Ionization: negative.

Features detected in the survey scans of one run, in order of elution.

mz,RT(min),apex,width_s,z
759.606,17.72,4.4e1,5,-
1132.873,17.72,3.9e1,4,-
571.412,17.72,2.5e1,4,-
1029.777,17.72,2.4e1,4,-
969.799,17.72,2.3e1,9,-
543.442,17.72,1.9e1,6,-
806.628,17.73,6.7e1,19,-
899.678,17.73,5.8e1,10,-
1224.897,17.73,3.5e1,3,-
987.817,17.73,3.2e1,5,-
1055.779,17.73,3.1e1,5,-
1009.802,17.73,2.8e1,5,-
953.788,17.74,6.0e1,8,-
615.450,17.74,3.3e1,6,-
1354.007,17.74,3.2e1,5,-
1161.888,17.75,6.9e1,8,-
711.527,17.75,6.7e1,3,-
845.620,17.75,5.8e1,7,-
1157.861,17.75,5.3e1,5,-
1145.858,17.75,4.5e1,4,-
656.514,17.75,4.1e1,4,-
984.800,17.75,3.5e1,3,-
1255.925,17.75,2.4e1,7,-
874.693,17.75,2.1e1,4,-
1143.870,17.76,6.7e1,9,-
1034.774,17.76,6.3e1,6,1
813.412,17.76,6.1e1,4,1
1195.893,17.76,5.9e1,7,-
903.697,17.76,5.8e1,5,-
796.412,17.76,5.5e1,5,-
721.496,17.76,5.1e1,4,-
1129.850,17.76,5.0e1,12,-
1211.899,17.76,4.7e1,4,-
1151.885,17.76,4.4e1,4,-
1021.777,17.76,4.4e1,4,-
1152.864,17.76,4.3e1,5,-
1102.847,17.76,4.1e1,4,-
1181.846,17.76,3.1e1,5,-
923.713,17.76,2.7e1,5,-
862.616,17.76,2.0e1,4,-
877.668,17.76,1.6e1,3,-
1141.876,17.77,6.9e1,3,-
889.680,17.77,5.3e1,4,-
199.856,17.77,4.8e1,10,-
831.623,17.77,4.3e1,2,-
1352.017,17.77,3.4e1,5,-
769.442,17.77,3.3e1,4,-
1070.803,17.77,3.2e1,4,-
900.689,17.77,3.2e1,5,-
1087.815,17.77,3.0e1,5,-
1167.857,17.77,2.7e1,3,-
773.566,17.77,2.4e1,6,-
1239.907,17.78,5.8e1,10,-
881.725,17.78,3.1e1,6,-
1078.796,17.78,3.0e1,5,-
1340.004,17.78,2.5e1,3,-
628.452,17.78,2.4e1,4,-
1441.032,17.78,1.9e1,3,-
681.518,17.78,1.9e1,4,-
136.898,17.78,1.9e1,5,-
1296.943,17.78,4.6e1,3,-
1080.785,17.79,2.8e1,4,-
667.652,17.82,7.1e1,4,-
819.557,17.82,6.9e1,4,-
933.483,17.82,6.4e1,3,-
103.924,17.84,6.6e1,8,-
163.935,17.84,5.6e1,4,-
794.549,17.85,5.9e1,3,-
850.508,17.87,1.9e1,2,-
170.876,17.88,5.9e1,7,-
517.681,17.88,3.0e1,3,-
746.540,17.88,2.5e1,3,-
163.849,17.89,6.2e1,5,-
179.845,17.89,3.2e1,2,-
187.866,17.89,6.3e1,4,-
157.869,17.89,6.1e1,3,-
414.769,17.89,4.3e1,7,-
410.772,17.89,3.9e1,4,-
135.906,17.89,3.1e1,8,-
637.633,17.89,3.0e1,4,-
316.805,17.89,2.7e1,4,-
207.837,17.90,6.9e1,4,-
253.843,17.90,6.5e1,7,-
104.932,17.90,3.9e1,6,-
335.798,17.91,3.8e1,2,-
252.836,17.91,3.4e1,2,-
751.581,17.91,3.0e1,3,-
699.642,17.92,5.4e1,10,-
182.900,17.92,3.8e1,7,-
788.557,17.92,3.6e1,3,-
274.862,17.92,2.5e1,4,-
303.814,17.92,2.4e1,4,-
759.582,17.93,6.1e1,6,-
508.720,17.93,4.6e1,9,-
112.989,17.93,3.6e1,3,-
515.699,17.93,3.1e1,3,-
753.598,17.93,2.7e1,4,-
734.589,17.93,2.4e1,4,-
808.523,17.93,2.1e1,3,-
566.725,17.94,6.0e1,8,-
582.710,17.94,4.9e1,8,-
376.802,17.94,3.8e1,4,-
769.588,17.94,3.1e1,3,-
332.816,17.94,3.1e1,4,-
318.804,17.94,3.0e1,4,-
981.487,17.94,1.7e1,6,-
683.650,17.94,6.2e1,7,1
650.648,17.94,5.4e1,5,-
521.727,17.94,5.4e1,4,-
346.794,17.94,2.9e1,5,-
636.663,17.94,2.6e1,4,-
639.647,17.94,2.5e1,6,-
457.770,17.94,2.4e1,3,-
146.888,17.94,2.3e1,2,-
638.651,17.95,5.6e1,7,-
533.712,17.95,5.6e1,4,-
379.792,17.95,5.3e1,6,-
290.809,17.95,3.8e1,4,-
572.709,17.95,3.8e1,6,-
786.574,17.95,3.0e1,4,-
380.795,17.95,2.5e1,4,-
101.945,17.95,2.4e1,10,-
215.874,17.95,2.2e1,4,-
792.577,17.95,2.1e1,3,-
472.749,17.95,1.6e1,5,-
364.803,17.96,6.8e1,11,-
642.642,17.96,6.6e1,5,-
496.720,17.96,5.7e1,6,-
480.724,17.96,5.3e1,6,-
714.637,17.96,4.5e1,3,-
730.606,17.96,3.9e1,5,-
562.704,17.96,3.1e1,4,-
829.538,17.96,2.9e1,3,-
308.865,17.96,2.8e1,4,-
418.804,17.96,2.7e1,3,-
433.722,17.96,2.4e1,5,-
617.708,17.96,2.3e1,5,-
944.485,17.96,1.7e1,6,-
687.657,17.97,6.8e1,5,-
554.726,17.97,5.0e1,8,-
492.723,17.97,4.4e1,8,-
703.631,17.97,4.4e1,5,-
804.572,17.97,4.2e1,7,-
261.874,17.97,4.0e1,7,-
586.719,17.97,3.7e1,5,-
130.893,17.97,3.4e1,12,-
451.788,17.97,3.1e1,6,-
524.718,17.97,2.9e1,4,-
827.525,17.97,2.4e1,9,-
697.662,17.97,1.7e1,3,-
611.704,17.98,7.0e1,8,-
652.658,17.98,3.9e1,4,-
363.797,17.98,3.7e1,12,-
540.714,17.98,2.5e1,6,-
593.655,17.98,2.1e1,10,-
934.521,17.98,2.0e1,7,-
408.790,17.99,4.6e1,3,-
538.717,17.99,3.4e1,6,-
376.807,17.99,3.2e1,3,-
790.586,17.99,2.6e1,2,-
162.939,17.99,2.3e1,8,-
289.796,17.99,2.1e1,4,-
832.523,17.99,1.5e1,4,-
497.719,18.00,2.3e1,4,-
700.663,18.00,2.3e1,7,-
291.812,18.00,2.1e1,8,-
674.646,18.00,1.7e1,3,-
640.646,18.00,3.8e1,5,-
572.716,18.00,3.5e1,6,-
319.809,18.00,3.2e1,8,-
786.591,18.00,3.1e1,9,-
380.803,18.00,2.6e1,6,-
798.552,18.00,2.5e1,4,-
188.936,18.00,2.4e1,5,-
704.649,18.00,1.6e1,4,-
423.793,18.00,1.5e1,4,-
622.667,18.00,1.3e1,3,-
129.887,18.01,4.1e1,7,-
599.720,18.01,3.4e1,5,-
103.924,18.01,3.3e1,8,-
905.513,18.01,2.2e1,4,-
365.802,18.01,1.7e1,4,-
714.649,18.02,3.6e1,4,-
672.638,18.02,3.5e1,4,-
675.641,18.02,3.5e1,3,-
190.878,18.02,3.3e1,3,-
526.711,18.02,2.3e1,5,-
643.642,18.02,1.7e1,4,-
659.636,18.02,1.6e1,4,-
557.712,18.02,1.6e1,6,-
568.718,18.03,4.9e1,3,-
556.717,18.03,3.0e1,5,-
500.740,18.03,2.1e1,3,-
478.724,18.03,2.0e1,6,-
336.806,18.04,3.8e1,3,-
742.567,18.04,2.2e1,3,-
656.677,18.05,4.4e1,3,-
264.875,18.05,2.9e1,5,-
186.887,18.05,2.2e1,3,-
363.804,18.05,2.9e1,4,-
802.576,18.05,2.8e1,4,-
569.712,18.05,1.4e1,5,-
118.942,18.05,1.1e1,4,-
600.732,18.05,1.1e1,4,-
146.886,18.06,1.7e1,4,-
259.873,18.06,1.4e1,3,-
290.801,18.07,3.2e1,7,-
171.878,18.07,2.4e1,5,-
379.793,18.08,4.7e1,6,-
395.782,18.08,2.2e1,4,-
862.570,18.08,1.9e1,4,-
607.668,18.09,2.2e1,6,-
190.881,18.09,2.1e1,9,-
437.715,18.09,1.0e1,5,-
525.725,18.10,4.5e1,4,-
362.789,18.10,2.5e1,5,-
375.800,18.10,2.1e1,5,-
206.978,18.10,1.8e1,17,-
790.575,18.10,1.4e1,4,-
525.716,18.11,7.0e1,3,-
541.724,18.11,6.3e1,5,-
330.808,18.11,1.6e1,5,-
627.643,18.11,1.5e1,4,-
336.861,18.11,4.0e1,2,-
492.725,18.11,2.0e1,3,-
215.872,18.11,1.6e1,5,-
555.710,18.11,1.6e1,5,-
245.808,18.11,1.1e1,5,-
137.012,18.12,4.9e1,29,-
537.721,18.12,3.2e1,7,-
724.601,18.12,1.8e1,4,-
105.939,18.12,1.7e1,10,-
456.755,18.12,1.5e1,5,-
470.783,18.12,1.1e1,5,-
716.641,18.13,4.1e1,4,-
152.904,18.13,2.1e1,4,-
451.780,18.13,1.4e1,6,-
484.702,18.13,9.1e0,4,-
624.674,18.13,7.1e0,4,-
508.718,18.15,1.8e1,6,-
101.945,18.15,1.6e1,7,-
183.020,18.15,1.5e1,4,-
186.882,18.16,1.5e1,5,-
845.505,18.16,1.1e1,4,-
116.934,18.16,1.9e1,5,-
574.717,18.16,1.9e1,5,-
800.599,18.16,1.3e1,3,-
331.815,18.16,7.1e0,4,-
488.722,18.16,6.1e0,3,-
554.728,18.17,2.7e1,8,-
264.878,18.17,1.8e1,3,-
642.667,18.18,1.9e1,5,-
457.791,18.18,1.0e1,4,-
305.871,18.19,1.7e1,4,-
347.790,18.19,1.5e1,5,-
576.675,18.19,1.4e1,8,-
584.727,18.19,1.2e1,3,-
579.690,18.19,8.1e0,3,-
136.916,18.20,1.0e1,5,-
334.795,18.21,3.4e1,11,-
424.789,18.21,3.2e1,4,-
420.799,18.21,2.5e1,6,-
469.779,18.22,2.7e1,5,-
673.650,18.22,1.2e1,6,-
147.946,18.22,8.1e0,6,-
699.616,18.22,7.1e0,4,-
639.642,18.22,7.1e0,6,-
496.732,18.22,2.7e1,3,-
615.714,18.22,2.5e1,6,-
606.689,18.22,9.3e0,5,-
103.925,18.23,2.1e1,5,-
716.653,18.23,2.1e1,3,-
566.718,18.23,1.5e1,4,-
128.933,18.23,8.1e0,9,-
568.713,18.24,1.7e1,6,-
421.803,18.24,1.3e1,4,-
495.719,18.24,8.1e0,6,-
156.899,18.24,8.1e0,5,-
611.697,18.25,1.5e1,5,-
675.623,18.25,1.2e1,3,-
162.937,18.26,1.1e1,3,-
687.664,18.26,1.1e1,6,-
406.716,18.26,7.1e0,3,-
164.901,18.26,6.1e0,4,-
484.786,18.26,5.1e0,7,-
640.662,18.27,1.1e1,4,-
492.727,18.27,1.0e1,4,-
411.753,18.27,7.1e0,3,-
219.869,18.27,1.8e1,5,-
146.891,18.27,1.6e1,4,-
642.637,18.27,1.2e1,4,-
294.836,18.27,1.0e1,4,-
454.776,18.27,8.1e0,4,-
609.662,18.28,1.1e1,5,-
136.916,18.28,7.1e0,3,-
510.741,18.29,8.1e0,6,-
759.618,18.30,1.3e1,5,-
218.872,18.31,3.4e1,7,-
387.789,18.31,9.1e0,3,-
105.937,18.32,1.2e1,4,-
455.779,18.32,1.0e1,4,-
570.714,18.33,2.0e1,6,-
162.896,18.33,1.9e1,6,-
673.669,18.33,7.1e0,4,-
336.868,18.33,2.4e1,3,-
436.742,18.33,5.1e0,4,-
469.783,18.34,1.8e1,11,-
654.655,18.34,1.2e1,4,-
435.730,18.34,1.1e1,4,-
480.724,18.34,1.1e1,4,-
454.792,18.34,8.1e0,5,-
375.806,18.35,7.3e0,4,-
568.721,18.36,1.5e1,5,-
137.012,18.37,5.6e1,29,-
217.869,18.37,3.9e1,4,-
119.000,18.37,1.3e1,5,-
308.865,18.37,7.1e0,3,-
584.665,18.37,5.1e0,4,-
424.795,18.38,2.4e1,4,-
570.723,18.38,2.2e1,5,-
147.942,18.38,7.1e0,5,-
263.872,18.40,4.8e1,9,-
136.914,18.41,7.1e0,6,-
334.787,18.42,2.0e1,6,-
159.896,18.42,1.6e1,5,-
145.934,18.43,1.9e1,6,-
716.630,18.43,8.9e0,4,-
262.864,18.44,3.4e1,7,-
150.917,18.44,2.0e1,5,-
160.897,18.44,1.4e1,12,-
352.859,18.45,1.9e1,5,-
234.916,18.45,9.1e0,4,-
117.938,18.45,6.7e0,12,-
178.985,18.46,9.1e0,10,-
642.634,18.46,7.1e0,5,-
162.898,18.47,1.9e1,6,-
118.996,18.47,1.1e1,7,-
180.901,18.47,9.1e0,3,-
171.877,18.47,9.1e0,5,-
194.909,18.47,5.9e0,3,-
173.874,18.48,3.3e1,18,-
334.799,18.48,1.3e1,5,-
156.900,18.48,1.0e1,9,-
146.897,18.48,9.1e0,7,-
206.976,18.49,2.4e1,18,-
218.873,18.49,3.0e1,5,-
129.886,18.49,1.0e1,3,-
105.938,18.49,7.4e0,4,-
217.868,18.50,3.6e1,16,-
186.883,18.50,8.6e0,4,-
429.801,18.50,6.1e0,4,-
174.952,18.50,5.7e0,6,-
161.899,18.53,1.1e1,5,-
219.882,18.53,8.1e0,4,-
134.987,18.55,1.2e1,4,-
159.897,18.55,1.1e1,5,-
307.860,18.56,2.4e1,9,-
145.935,18.56,1.6e1,5,-
161.894,18.56,1.0e1,3,-
162.991,18.56,1.0e1,5,-
100.958,18.56,7.1e0,4,-
263.870,18.59,3.5e1,10,-
318.794,18.59,8.1e0,4,-
103.924,18.60,1.7e1,2,-
218.873,18.60,3.7e1,5,-
174.882,18.61,1.7e1,5,-
134.873,18.61,6.1e0,3,-
134.994,18.62,1.3e1,4,-
459.753,18.64,1.0e1,4,-
130.896,18.64,6.1e0,8,-
118.996,18.66,1.3e1,4,-
178.983,18.66,1.3e1,5,-
217.863,18.66,2.7e1,14,-
156.895,18.67,9.1e0,5,-
152.898,18.68,1.3e1,14,-
158.900,18.68,9.1e0,6,-
100.961,18.68,7.4e0,5,-
134.989,18.69,1.2e1,6,-
117.934,18.70,6.0e0,5,-
160.895,18.71,1.1e1,6,-
541.728,18.71,5.1e0,5,-
162.890,18.71,1.3e1,4,-
206.925,18.71,7.1e0,5,-
115.927,18.71,6.1e0,2,-
132.871,18.71,6.1e0,5,-
118.948,18.72,9.1e0,4,-
156.902,18.73,1.2e1,3,-
270.873,18.73,5.9e0,6,-
173.880,18.74,2.5e1,5,-
183.017,18.75,2.0e1,23,-
150.908,18.75,6.8e0,5,-
178.980,18.76,9.1e0,3,-
164.905,18.76,8.1e0,4,-
332.800,18.77,6.7e0,6,-
351.847,18.77,6.1e0,3,-
206.920,18.77,5.2e0,5,-
262.861,18.78,2.0e1,5,-
159.900,18.78,1.3e1,4,-
180.905,18.78,9.2e0,9,-
352.865,18.80,1.4e1,4,-
